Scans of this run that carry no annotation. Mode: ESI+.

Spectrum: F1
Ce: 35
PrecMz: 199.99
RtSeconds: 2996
mz_array: [71.89, 83.87, 97.96, 99.93, 107.79, 158.88, 181.89]
intensity_array: [2, 5, 5, 2, 2, 100, 10]

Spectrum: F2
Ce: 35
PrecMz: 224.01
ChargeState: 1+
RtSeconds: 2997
mz_array: [177.96, 180.01, 182.91, 200.80, 206.03, 207.11, 208.02]
intensity_array: [4, 3, 100, 5, 3, 9, 10]

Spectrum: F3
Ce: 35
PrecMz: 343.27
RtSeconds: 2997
mz_array: [297.07, 301.96, 307.16, 325.22, 331.66]
intensity_array: [5, 3, 9, 100, 2]

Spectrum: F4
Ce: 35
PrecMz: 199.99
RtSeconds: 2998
mz_array: [68.95, 82.99, 83.91, 94.93, 96.90, 97.90, 107.92, 111.06, 112.02, 128.12, 129.03, 158.77, 182.02, 182.88]
intensity_array: [3, 4, 4, 2, 3, 3, 3, 2, 2, 3, 4, 100, 6, 2]

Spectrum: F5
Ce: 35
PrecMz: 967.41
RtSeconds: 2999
mz_array: [352.90, 369.11, 594.94, 791.74, 850.84, 920.31, 944.93, 954.47, 967.72]
intensity_array: [15, 38, 13, 9, 11, 11, 16, 8, 100]

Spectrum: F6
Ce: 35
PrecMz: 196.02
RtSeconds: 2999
mz_array: [95.04, 110.96, 112.03, 123.13, 133.96, 138.05, 139.03, 151.07, 151.92, 153.98, 154.88, 160.14, 160.82, 163.99, 172.60, 175.36, 178.08, 179.13]
intensity_array: [4, 4, 4, 5, 17, 19, 69, 6, 10, 8, 100, 5, 4, 5, 4, 16, 30, 11]

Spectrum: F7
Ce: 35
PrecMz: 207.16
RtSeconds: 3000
mz_array: [88.90, 100.78, 132.92, 144.96, 150.93, 161.00, 162.95, 165.95, 179.03, 189.00]
intensity_array: [19, 2, 46, 35, 100, 3, 2, 4, 3, 9]

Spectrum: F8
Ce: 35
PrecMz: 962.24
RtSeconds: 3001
mz_array: [637.43, 805.65, 830.68, 836.29, 915.76, 919.43, 922.83, 937.84, 944.21, 952.67, 962.14]
intensity_array: [52, 37, 51, 47, 22, 54, 100, 31, 25, 17, 20]

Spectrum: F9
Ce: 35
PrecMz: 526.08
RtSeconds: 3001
mz_array: [205.14, 221.22, 243.16, 265.08, 327.19, 337.30, 367.18, 399.89, 401.43, 428.64, 437.18, 462.28, 467.04, 479.95, 481.36, 507.37, 508.21, 509.20]
intensity_array: [24, 29, 14, 21, 26, 15, 27, 16, 25, 15, 25, 32, 17, 24, 14, 18, 67, 100]

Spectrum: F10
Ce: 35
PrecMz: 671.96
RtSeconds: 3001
mz_array: [280.97, 366.72, 371.47, 393.30, 397.24, 415.09, 454.83, 455.49, 476.11, 513.09, 526.50, 610.96, 618.95, 625.52, 642.90, 646.94, 653.97, 654.87]
intensity_array: [18, 22, 32, 24, 15, 23, 100, 37, 26, 13, 21, 41, 20, 77, 17, 37, 43, 37]

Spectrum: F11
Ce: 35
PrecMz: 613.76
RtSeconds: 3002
mz_array: [176.85, 305.30, 306.06, 307.23, 308.33, 335.32, 357.39, 396.99, 415.11, 420.69, 479.16, 496.09, 570.78, 577.86, 594.17, 595.49, 596.12, 602.65]
intensity_array: [22, 43, 25, 76, 19, 17, 15, 53, 51, 72, 20, 32, 53, 51, 21, 100, 44, 25]

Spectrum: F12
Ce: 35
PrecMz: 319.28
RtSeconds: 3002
mz_array: [99.03, 102.88, 116.98, 120.88, 138.89, 140.96, 141.95, 150.96, 178.92, 191.18, 225.39, 273.14, 274.92, 278.01, 283.17, 291.08, 298.38, 301.12]
intensity_array: [5, 5, 15, 12, 9, 9, 5, 7, 100, 5, 4, 11, 10, 10, 15, 16, 9, 58]

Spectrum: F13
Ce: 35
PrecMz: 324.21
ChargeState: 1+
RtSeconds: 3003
mz_array: [211.99, 268.13]
intensity_array: [3, 100]

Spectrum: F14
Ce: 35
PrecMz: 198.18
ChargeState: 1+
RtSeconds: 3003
mz_array: [68.82, 71.89, 78.89, 80.85, 82.90, 92.96, 94.94, 96.96, 99.95, 107.00, 109.00, 110.86, 113.99, 120.98, 125.00, 127.90, 156.05, 180.05]
intensity_array: [34, 17, 18, 49, 100, 42, 47, 86, 26, 51, 16, 44, 37, 62, 19, 31, 15, 27]

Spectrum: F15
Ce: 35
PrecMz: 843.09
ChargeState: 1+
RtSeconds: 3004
mz_array: [309.42, 321.41, 428.76, 607.44, 763.86, 775.92, 788.46, 792.68, 794.97, 808.43, 822.63, 823.28]
intensity_array: [17, 26, 24, 31, 62, 29, 100, 43, 24, 97, 29, 40]

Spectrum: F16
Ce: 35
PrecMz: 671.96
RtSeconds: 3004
mz_array: [366.90, 396.87, 455.12, 487.28, 511.47, 513.05, 516.47, 531.34, 558.80, 567.52, 584.44, 610.77, 615.87, 625.60, 635.24, 637.87, 653.61, 654.34]
intensity_array: [33, 22, 47, 48, 18, 17, 31, 22, 28, 72, 25, 15, 21, 100, 24, 31, 53, 17]

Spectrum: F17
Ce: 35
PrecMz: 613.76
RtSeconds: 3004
mz_array: [177.02, 305.44, 306.32, 307.14, 308.62, 316.29, 328.38, 339.16, 349.25, 397.19, 415.15, 454.89, 555.26, 567.04, 567.69, 568.61, 577.74, 596.07]
intensity_array: [31, 100, 38, 50, 59, 47, 46, 40, 54, 32, 49, 31, 73, 98, 79, 50, 34, 29]

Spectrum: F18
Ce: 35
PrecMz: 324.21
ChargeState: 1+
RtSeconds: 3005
mz_array: [212.08, 268.08]
intensity_array: [3, 100]

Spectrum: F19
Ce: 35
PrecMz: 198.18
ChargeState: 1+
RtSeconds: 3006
mz_array: [66.88, 68.91, 71.86, 78.92, 80.87, 82.86, 85.93, 92.93, 94.93, 96.96, 99.95, 106.87, 110.94, 114.06, 121.01, 125.01, 128.13, 180.16]
intensity_array: [16, 45, 16, 25, 36, 89, 18, 46, 49, 100, 34, 56, 33, 34, 60, 25, 25, 22]

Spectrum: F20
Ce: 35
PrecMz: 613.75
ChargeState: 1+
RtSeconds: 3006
mz_array: [214.22, 220.99, 258.05, 283.18, 302.88, 305.59, 307.47, 351.96, 455.25, 476.91, 509.71, 535.45, 552.51, 568.96, 593.13, 595.30, 596.24, 597.27]
intensity_array: [21, 34, 20, 27, 23, 34, 90, 19, 88, 33, 20, 25, 36, 37, 39, 100, 44, 63]

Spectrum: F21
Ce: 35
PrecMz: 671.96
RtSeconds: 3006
mz_array: [265.08, 371.11, 411.50, 423.16, 455.30, 482.13, 513.04, 527.07, 542.28, 613.92, 625.52, 627.80, 630.79, 634.87, 648.44, 654.04, 655.54, 667.11]
intensity_array: [30, 44, 29, 28, 33, 66, 80, 30, 60, 36, 100, 36, 29, 80, 47, 81, 34, 28]

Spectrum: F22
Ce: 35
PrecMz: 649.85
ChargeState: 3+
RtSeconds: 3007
mz_array: [285.18, 293.30, 313.18, 500.87, 523.47, 561.45, 563.68, 583.02, 588.39, 593.86, 597.73, 603.31, 607.95, 625.81, 631.77, 632.89, 633.79, 649.57]
intensity_array: [18, 30, 12, 13, 34, 8, 40, 14, 10, 8, 17, 16, 9, 8, 35, 10, 78, 100]

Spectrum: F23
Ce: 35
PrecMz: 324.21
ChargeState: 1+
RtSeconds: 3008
mz_array: [212.08, 268.12]
intensity_array: [3, 100]

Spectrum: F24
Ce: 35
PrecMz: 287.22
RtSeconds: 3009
mz_array: [133.00, 148.90, 161.06, 162.92, 173.08, 174.97, 179.06, 188.95, 213.19, 224.97, 227.17, 230.89, 240.88, 243.08, 244.07, 245.80, 255.03, 269.14]
intensity_array: [8, 19, 8, 7, 11, 9, 10, 12, 7, 8, 15, 16, 16, 9, 8, 44, 14, 100]

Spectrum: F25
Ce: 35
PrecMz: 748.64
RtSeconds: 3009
mz_array: [293.09, 428.08, 433.34, 459.24, 570.13, 644.64, 651.57, 701.26, 703.06, 706.88, 717.21, 719.67, 730.15, 741.22]
intensity_array: [40, 50, 100, 15, 47, 35, 23, 27, 13, 15, 29, 30, 33, 39]

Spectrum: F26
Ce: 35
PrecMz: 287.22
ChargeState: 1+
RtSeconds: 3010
mz_array: [133.19, 149.02, 162.98, 164.98, 174.96, 177.17, 199.11, 213.29, 224.90, 227.16, 229.25, 242.58, 245.20, 246.05, 249.00, 250.93, 259.32, 269.09]
intensity_array: [5, 6, 17, 6, 11, 12, 6, 6, 10, 9, 5, 5, 11, 25, 8, 11, 16, 100]

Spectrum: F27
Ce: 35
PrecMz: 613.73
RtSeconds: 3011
mz_array: [265.01, 307.34, 309.42, 349.49, 397.10, 411.04, 422.19, 499.13, 518.80, 548.88, 566.39, 567.58, 574.07, 577.29, 586.65, 589.80, 595.21, 613.72]
intensity_array: [28, 100, 43, 15, 62, 15, 28, 16, 18, 30, 17, 16, 38, 15, 24, 17, 42, 24]

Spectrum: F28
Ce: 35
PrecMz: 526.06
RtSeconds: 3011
mz_array: [281.14, 290.78, 295.47, 327.23, 367.08, 369.46, 385.08, 396.90, 410.23, 422.19, 475.90, 479.31, 480.25, 481.12, 490.79, 507.85, 509.12, 523.93]
intensity_array: [15, 14, 39, 93, 100, 24, 78, 20, 20, 14, 51, 18, 18, 19, 36, 49, 74, 27]

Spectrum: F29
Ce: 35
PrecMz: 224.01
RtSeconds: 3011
mz_array: [182.82, 200.67, 206.00, 207.08, 208.07]
intensity_array: [100, 5, 9, 9, 8]

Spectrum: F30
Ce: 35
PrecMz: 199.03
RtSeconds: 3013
mz_array: [68.92, 78.79, 80.79, 82.04, 82.92, 85.93, 92.94, 94.97, 96.90, 99.86, 106.95, 110.97, 120.93, 127.97, 155.99, 157.89, 180.11, 181.02]
intensity_array: [43, 25, 42, 24, 87, 34, 47, 42, 77, 38, 35, 65, 69, 23, 28, 100, 29, 64]

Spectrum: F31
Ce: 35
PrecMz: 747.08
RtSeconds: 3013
mz_array: [336.52, 397.34, 415.21, 454.64, 543.17, 554.51, 588.71, 605.70, 631.78, 656.58, 659.79, 663.61, 700.51, 716.11, 729.12, 736.91, 741.08, 746.75]
intensity_array: [55, 75, 26, 18, 100, 25, 36, 38, 22, 21, 44, 42, 18, 49, 53, 99, 65, 23]

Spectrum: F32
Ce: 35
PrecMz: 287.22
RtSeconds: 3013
mz_array: [108.89, 122.92, 124.92, 148.95, 150.93, 174.97, 198.95, 222.94, 224.96, 227.15, 229.03, 241.22, 245.93, 251.14, 259.12, 269.10, 270.00, 277.91]
intensity_array: [4, 6, 6, 5, 5, 5, 10, 5, 15, 5, 5, 5, 40, 5, 7, 100, 5, 6]

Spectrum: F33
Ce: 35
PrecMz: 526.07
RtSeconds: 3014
mz_array: [175.04, 237.11, 270.89, 301.09, 327.22, 339.06, 367.22, 385.15, 403.80, 439.43, 461.34, 480.13, 484.89, 492.06, 507.35, 508.33, 509.18, 517.09]
intensity_array: [19, 16, 20, 16, 54, 15, 31, 21, 15, 22, 20, 36, 43, 16, 22, 100, 72, 28]

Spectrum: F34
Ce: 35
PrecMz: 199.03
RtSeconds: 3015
mz_array: [68.86, 78.79, 80.85, 82.99, 92.95, 94.99, 96.93, 100.00, 106.95, 110.75, 113.98, 120.99, 125.08, 128.01, 157.25, 157.90, 163.13, 181.12]
intensity_array: [42, 20, 47, 70, 36, 33, 81, 25, 43, 63, 21, 54, 23, 27, 24, 100, 20, 74]

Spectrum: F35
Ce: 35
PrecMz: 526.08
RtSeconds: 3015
mz_array: [197.20, 314.71, 327.54, 328.15, 366.97, 385.17, 390.02, 435.48, 465.82, 467.23, 469.21, 481.33, 482.41, 484.18, 506.81, 507.42, 508.73, 509.41]
intensity_array: [24, 19, 16, 20, 33, 24, 20, 42, 15, 18, 14, 17, 22, 28, 18, 12, 72, 100]

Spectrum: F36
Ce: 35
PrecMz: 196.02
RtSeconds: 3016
mz_array: [66.89, 69.85, 89.97, 108.70, 133.81, 137.17, 138.10, 139.02, 152.05, 154.07, 154.82, 160.00, 172.86, 175.36, 177.98, 178.98, 181.07, 184.33]
intensity_array: [5, 4, 7, 5, 10, 7, 31, 47, 9, 19, 100, 9, 5, 13, 15, 4, 5, 3]

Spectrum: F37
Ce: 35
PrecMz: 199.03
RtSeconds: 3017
mz_array: [68.83, 80.92, 82.84, 92.88, 94.93, 96.79, 99.97, 106.94, 108.92, 111.00, 113.82, 121.02, 125.04, 127.98, 139.01, 157.32, 158.00, 180.99]
intensity_array: [50, 41, 100, 51, 35, 94, 28, 57, 25, 46, 32, 50, 27, 28, 22, 26, 96, 45]

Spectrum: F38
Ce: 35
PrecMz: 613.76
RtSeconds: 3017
mz_array: [236.90, 305.39, 306.49, 307.40, 308.24, 315.26, 349.12, 357.16, 381.47, 415.10, 429.02, 449.45, 455.00, 567.79, 568.96, 595.44, 596.50, 613.51]
intensity_array: [17, 36, 65, 45, 42, 32, 52, 42, 22, 66, 51, 35, 64, 70, 22, 100, 53, 23]

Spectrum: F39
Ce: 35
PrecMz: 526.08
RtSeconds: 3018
mz_array: [177.13, 268.39, 293.23, 302.09, 311.10, 327.18, 366.92, 385.33, 400.44, 461.32, 465.35, 480.36, 481.24, 484.48, 490.59, 507.55, 508.90, 517.13]
intensity_array: [16, 22, 21, 18, 17, 73, 27, 38, 13, 15, 16, 41, 11, 16, 10, 15, 100, 13]

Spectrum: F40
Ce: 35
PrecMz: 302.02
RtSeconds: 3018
mz_array: [253.00, 257.04, 259.19, 260.78, 278.70, 283.23, 284.14]
intensity_array: [3, 3, 4, 100, 23, 5, 10]

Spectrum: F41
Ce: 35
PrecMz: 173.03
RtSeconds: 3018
mz_array: [131.00, 131.94, 149.74]
intensity_array: [3, 100, 3]

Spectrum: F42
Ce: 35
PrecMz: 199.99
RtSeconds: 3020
mz_array: [92.83, 97.07, 107.94, 139.90, 158.85, 182.09]
intensity_array: [3, 3, 4, 3, 100, 7]

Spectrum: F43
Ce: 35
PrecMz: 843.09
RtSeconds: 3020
mz_array: [314.07, 716.66, 782.01, 794.64, 804.72, 807.03, 814.73]
intensity_array: [42, 31, 34, 40, 52, 38, 100]

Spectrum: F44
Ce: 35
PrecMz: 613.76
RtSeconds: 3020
mz_array: [237.14, 305.57, 306.40, 307.46, 383.20, 394.57, 415.34, 497.02, 521.49, 525.52, 553.47, 567.95, 574.78, 595.53, 596.50, 598.82, 606.80, 613.54]
intensity_array: [24, 46, 63, 82, 17, 27, 27, 33, 28, 42, 46, 57, 25, 100, 28, 20, 41, 20]

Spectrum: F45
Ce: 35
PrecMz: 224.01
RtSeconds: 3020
mz_array: [152.98, 182.90, 200.79, 206.04, 207.14, 208.08]
intensity_array: [2, 100, 7, 6, 9, 12]

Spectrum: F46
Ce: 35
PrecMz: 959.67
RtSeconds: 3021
mz_array: [861.64, 868.87, 875.94, 932.63]
intensity_array: [63, 55, 38, 100]

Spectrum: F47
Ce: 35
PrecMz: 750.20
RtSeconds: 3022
mz_array: [360.21, 600.77, 613.76, 620.94, 624.27, 704.50, 713.60, 721.45, 729.69, 732.03, 742.32, 750.20]
intensity_array: [44, 29, 42, 40, 30, 20, 86, 28, 36, 16, 100, 43]

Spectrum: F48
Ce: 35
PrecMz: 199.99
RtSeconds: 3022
mz_array: [69.03, 96.04, 96.93, 97.97, 112.03, 158.78, 181.23, 182.00]
intensity_array: [2, 3, 3, 4, 4, 100, 2, 5]

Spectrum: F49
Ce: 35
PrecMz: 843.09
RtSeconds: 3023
mz_array: [771.64, 801.97, 802.87, 824.45, 825.07, 836.38]
intensity_array: [46, 31, 100, 52, 52, 77]

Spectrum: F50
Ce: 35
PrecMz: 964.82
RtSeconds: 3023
mz_array: [373.17, 375.35, 685.33, 787.63, 919.70, 946.87]
intensity_array: [17, 28, 27, 29, 36, 100]

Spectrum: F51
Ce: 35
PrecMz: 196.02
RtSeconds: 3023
mz_array: [89.01, 113.01, 133.10, 133.99, 135.01, 136.78, 137.99, 138.97, 151.81, 154.22, 154.92, 161.16, 167.85, 175.52, 178.07, 179.07, 184.13, 195.80]
intensity_array: [4, 5, 7, 11, 6, 4, 17, 70, 12, 9, 100, 7, 4, 14, 28, 10, 4, 9]

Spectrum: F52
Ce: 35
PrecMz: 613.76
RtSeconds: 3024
mz_array: [266.98, 280.69, 305.47, 307.41, 308.42, 309.57, 371.36, 413.42, 455.26, 473.22, 482.26, 550.43, 567.28, 575.07, 592.73, 595.99, 596.73, 613.67]
intensity_array: [22, 16, 14, 100, 19, 27, 11, 22, 49, 45, 16, 22, 31, 33, 32, 77, 25, 29]

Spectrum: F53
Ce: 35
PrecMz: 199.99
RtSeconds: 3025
mz_array: [68.99, 69.89, 82.77, 98.02, 110.88, 121.91, 158.78, 181.89, 200.12]
intensity_array: [3, 2, 2, 4, 2, 3, 100, 8, 3]

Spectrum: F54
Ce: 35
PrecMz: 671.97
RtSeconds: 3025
mz_array: [222.90, 242.52, 284.50, 350.22, 356.26, 438.64, 455.04, 470.17, 484.78, 554.28, 611.39, 613.63, 625.55, 635.11, 641.66, 643.54, 654.01, 662.00]
intensity_array: [44, 24, 16, 24, 14, 21, 57, 24, 19, 49, 76, 22, 35, 18, 22, 49, 100, 22]

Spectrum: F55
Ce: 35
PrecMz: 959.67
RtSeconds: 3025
mz_array: [325.09, 590.51, 733.45, 846.06, 896.87, 936.95, 940.38, 959.33]
intensity_array: [36, 51, 38, 51, 23, 100, 63, 56]

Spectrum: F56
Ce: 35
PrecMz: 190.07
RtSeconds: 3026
mz_array: [134.09, 148.90, 162.06, 168.02, 168.92, 171.92]
intensity_array: [4, 100, 4, 2, 3, 5]

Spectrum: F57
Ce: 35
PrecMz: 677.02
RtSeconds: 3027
mz_array: [352.24, 399.75, 410.39, 496.85, 518.10, 594.38, 595.11, 618.81, 630.63, 632.62, 634.25, 639.51, 658.38, 664.59]
intensity_array: [24, 17, 15, 19, 31, 36, 26, 14, 20, 22, 15, 12, 57, 100]

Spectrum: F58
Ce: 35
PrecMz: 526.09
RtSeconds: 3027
mz_array: [221.10, 265.01, 293.78, 327.31, 351.01, 385.23, 425.40, 446.84, 480.50, 481.76, 484.79, 491.33, 493.48, 500.35, 507.86, 508.63, 509.27, 525.83]
intensity_array: [31, 18, 51, 44, 25, 62, 24, 26, 27, 17, 37, 21, 18, 24, 68, 100, 68, 49]

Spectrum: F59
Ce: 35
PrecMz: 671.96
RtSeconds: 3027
mz_array: [264.91, 323.09, 335.47, 358.87, 397.10, 419.15, 531.38, 575.50, 588.83, 613.07, 619.56, 626.20, 627.72, 635.75, 637.33, 654.29, 655.52, 666.79]
intensity_array: [46, 21, 29, 82, 26, 45, 46, 24, 23, 20, 50, 70, 55, 23, 23, 100, 21, 70]

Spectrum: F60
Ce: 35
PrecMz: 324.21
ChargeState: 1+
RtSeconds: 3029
mz_array: [212.09, 268.13]
intensity_array: [4, 100]

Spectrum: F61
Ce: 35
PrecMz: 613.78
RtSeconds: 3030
mz_array: [248.95, 283.19, 304.79, 305.50, 306.61, 307.56, 308.50, 349.25, 395.38, 415.30, 455.05, 473.12, 485.14, 568.80, 590.24, 595.22, 596.55, 599.72]
intensity_array: [26, 18, 36, 31, 67, 32, 83, 47, 26, 22, 31, 42, 26, 39, 26, 100, 35, 37]

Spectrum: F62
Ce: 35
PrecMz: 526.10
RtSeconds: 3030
mz_array: [199.30, 220.90, 283.21, 327.21, 367.13, 385.06, 447.53, 456.56, 464.94, 478.14, 484.83, 488.89, 507.22, 508.07, 509.06, 511.01, 513.15, 516.96]
intensity_array: [21, 18, 28, 39, 33, 49, 33, 27, 22, 25, 49, 23, 23, 17, 100, 29, 28, 88]

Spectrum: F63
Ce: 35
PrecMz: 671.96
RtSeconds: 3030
mz_array: [287.33, 352.96, 365.47, 390.40, 501.86, 505.20, 513.26, 545.98, 566.99, 598.91, 612.64, 617.89, 626.50, 643.75, 644.44, 652.31, 653.24, 655.54]
intensity_array: [19, 41, 15, 40, 54, 20, 44, 15, 54, 25, 17, 22, 17, 19, 45, 47, 100, 37]

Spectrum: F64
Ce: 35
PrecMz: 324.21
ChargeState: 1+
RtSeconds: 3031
mz_array: [212.08, 268.12, 306.13]
intensity_array: [3, 100, 2]

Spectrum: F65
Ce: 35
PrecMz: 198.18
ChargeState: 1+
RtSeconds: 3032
mz_array: [66.83, 68.91, 71.90, 78.86, 80.94, 82.87, 92.87, 94.89, 96.83, 99.96, 106.97, 108.94, 110.86, 113.93, 120.99, 124.97, 128.02, 180.11]
intensity_array: [18, 43, 15, 16, 47, 81, 39, 53, 100, 31, 56, 16, 45, 42, 59, 15, 31, 18]

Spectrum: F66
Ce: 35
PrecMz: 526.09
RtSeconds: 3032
mz_array: [177.03, 220.67, 309.04, 327.14, 330.18, 366.30, 384.95, 406.94, 481.12, 482.60, 484.66, 490.38, 495.47, 497.33, 507.82, 509.05, 514.08, 516.64]
intensity_array: [12, 17, 15, 40, 24, 8, 14, 10, 14, 15, 39, 26, 15, 14, 100, 96, 56, 11]

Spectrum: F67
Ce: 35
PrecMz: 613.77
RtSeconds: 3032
mz_array: [305.53, 306.36, 307.27, 309.15, 328.87, 349.20, 357.20, 455.02, 473.18, 503.95, 509.03, 549.54, 567.71, 569.74, 576.12, 584.53, 595.60, 596.35]
intensity_array: [32, 83, 53, 37, 31, 32, 32, 54, 47, 24, 23, 38, 100, 31, 28, 42, 72, 40]

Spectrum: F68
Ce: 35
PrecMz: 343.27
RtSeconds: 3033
mz_array: [255.05, 301.87, 307.21, 325.21]
intensity_array: [4, 7, 5, 100]

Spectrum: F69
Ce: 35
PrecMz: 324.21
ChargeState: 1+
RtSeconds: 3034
mz_array: [212.06, 268.12]
intensity_array: [3, 100]

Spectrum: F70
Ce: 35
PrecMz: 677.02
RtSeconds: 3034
mz_array: [322.34, 337.47, 375.36, 422.27, 479.90, 518.21, 545.60, 557.97, 601.92, 616.79, 618.48, 631.77, 632.50, 635.74, 639.18, 640.83, 658.43, 659.40]
intensity_array: [38, 45, 30, 21, 76, 35, 100, 88, 23, 43, 24, 14, 96, 15, 36, 26, 54, 73]

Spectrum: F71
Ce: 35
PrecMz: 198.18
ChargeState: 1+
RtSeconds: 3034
mz_array: [68.89, 70.90, 71.94, 78.93, 80.86, 82.95, 85.88, 92.99, 94.94, 96.94, 99.89, 106.91, 111.04, 114.04, 120.94, 127.96, 163.20, 180.05]
intensity_array: [46, 17, 17, 17, 39, 88, 20, 39, 44, 100, 32, 58, 31, 37, 43, 30, 15, 19]

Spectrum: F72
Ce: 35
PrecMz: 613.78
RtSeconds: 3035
mz_array: [204.98, 305.28, 307.43, 308.87, 349.38, 399.48, 422.39, 427.31, 447.53, 454.93, 473.07, 481.72, 495.38, 529.42, 557.60, 567.22, 594.88, 596.36]
intensity_array: [50, 43, 100, 40, 83, 43, 54, 58, 45, 60, 61, 62, 53, 67, 79, 52, 58, 79]

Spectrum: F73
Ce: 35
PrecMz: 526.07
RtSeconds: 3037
mz_array: [177.05, 186.70, 218.77, 250.61, 270.85, 283.20, 309.25, 327.11, 340.96, 379.05, 385.16, 391.10, 479.68, 484.82, 500.72, 508.04, 509.08, 525.73]
intensity_array: [93, 33, 30, 32, 31, 31, 83, 100, 27, 23, 97, 28, 27, 55, 28, 69, 80, 42]

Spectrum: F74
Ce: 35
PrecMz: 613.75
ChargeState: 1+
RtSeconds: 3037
mz_array: [177.16, 305.44, 307.28, 308.08, 308.74, 349.39, 397.24, 415.12, 453.07, 455.23, 485.99, 538.39, 567.67, 568.60, 569.97, 593.83, 595.31, 596.15]
intensity_array: [29, 47, 100, 23, 30, 49, 50, 55, 26, 30, 24, 24, 23, 41, 30, 31, 90, 48]

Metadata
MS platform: LTQ-FT (Thermo Fisher Scientific)
Sample: a blank or control run
Title: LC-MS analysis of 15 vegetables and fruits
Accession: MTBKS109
